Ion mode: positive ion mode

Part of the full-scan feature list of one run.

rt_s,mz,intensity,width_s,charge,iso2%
91,88.952,2.9e4,1,-,-
92,214.090,7.1e4,207,-,-
94,236.073,2.8e4,8,-,-
100,173.078,7.3e4,5,1,1
103,236.070,2.8e4,8,-,-
104,143.998,1.3e5,52,-,-
105,128.019,2.4e4,78,-,-
107,188.068,6.8e4,4,-,-
110,246.206,2.4e4,3,-,-
112,346.036,3.0e4,2,2,-
112,355.040,2.6e4,2,-,-
112,542.067,2.4e4,2,1,-
113,112.050,2.5e4,3,-,-
113,152.058,4.9e4,3,-,-
113,354.030,2.7e4,2,2,-
113,669.105,2.3e4,2,1,-
114,738.373,2.6e4,2,1,-
114,716.390,2.4e4,2,1,-
114,166.086,4.1e5,3,1,-
114,149.060,2.9e4,3,1,-
114,120.082,2.2e6,3,1,-
114,103.055,3.5e5,2,1,-
114,250.038,4.1e4,3,-,-
114,95.049,3.9e4,3,1,-
114,118.066,3.6e4,2,-,-
114,120.338,3.1e4,2,-,-
114,246.206,2.3e4,3,-,-
116,320.096,8.9e4,2,1,-
116,367.149,2.4e4,2,1,-
118,488.236,4.0e4,2,1,4
118,250.093,2.9e4,2,1,-
118,574.127,3.4e4,2,1,4
121,214.918,1.0e6,1,-,-
121,84.959,9.9e5,1,-,-
121,186.923,2.0e5,2,-,-
121,344.877,1.9e5,1,-,-
121,232.928,1.0e5,2,-,-
121,298.043,8.0e4,1,1,-
121,279.095,6.0e4,2,1,-
121,241.979,4.6e4,3,-,-
121,362.885,2.4e4,2,-,-
125,427.142,2.7e4,2,-,-
126,172.073,1.2e6,2,1,-
126,128.047,3.0e5,2,-,-
127,217.107,6.0e5,2,1,-
127,230.141,8.5e4,2,1,-
128,384.116,2.8e4,2,1,-
132,207.110,2.3e4,2,-,-
133,232.154,3.7e4,3,-,-
133,417.247,6.0e4,2,-,-
133,297.169,4.7e4,2,2,-
134,365.213,4.9e4,2,2,-
134,302.198,1.4e5,2,1,-
134,391.190,2.8e4,2,2,-
136,373.724,3.7e4,2,2,-
137,125.987,1.6e5,121,-,-
138,261.130,8.4e4,3,1,2
138,298.097,3.0e4,3,1,-
140,146.060,1.7e5,2,1,-
140,485.358,5.6e4,2,1,4
140,188.071,1.2e6,2,1,1
140,118.066,9.4e4,2,1,-
140,205.097,4.9e4,2,1,-
140,170.060,3.9e4,2,1,-
140,159.092,2.6e4,2,-,-
141,279.082,3.9e4,2,1,-
143,143.998,6.6e4,10,-,-
144,437.260,3.8e4,2,2,-
145,442.893,4.8e4,2,-,-
146,305.158,6.9e4,2,1,-
147,686.315,3.5e4,2,1,11
147,220.132,4.7e4,2,1,-
149,458.553,2.4e4,2,3,-
149,477.561,3.2e4,2,3,-
150,520.243,6.3e4,3,3,-
150,760.884,4.9e4,3,2,-
151,214.918,1.2e6,1,-,-
151,84.959,9.7e5,1,-,-
151,344.878,2.2e5,2,-,-
151,298.043,7.3e4,1,-,-
151,316.054,2.6e4,1,-,-
152,765.365,3.4e4,2,2,-
152,510.584,3.3e5,2,3,-
152,523.234,3.8e4,2,3,-
152,392.680,3.4e4,2,-,-
152,392.929,2.6e4,3,-,-
153,396.873,4.5e4,2,3,-
153,437.754,2.6e4,2,2,-
153,327.201,2.6e4,2,1,-
154,349.180,5.8e4,2,1,-
154,143.996,5.7e4,60,-,-
156,583.278,2.7e4,2,2,-
156,710.365,3.8e4,2,-,-
156,709.937,8.5e4,2,-,-
156,710.078,8.2e4,2,-,-
156,710.221,5.8e4,2,-,-
156,709.795,5.6e4,2,1,-
156,828.089,5.4e4,2,3,-
157,652.804,1.3e5,2,2,-
157,827.927,3.1e4,3,3,-
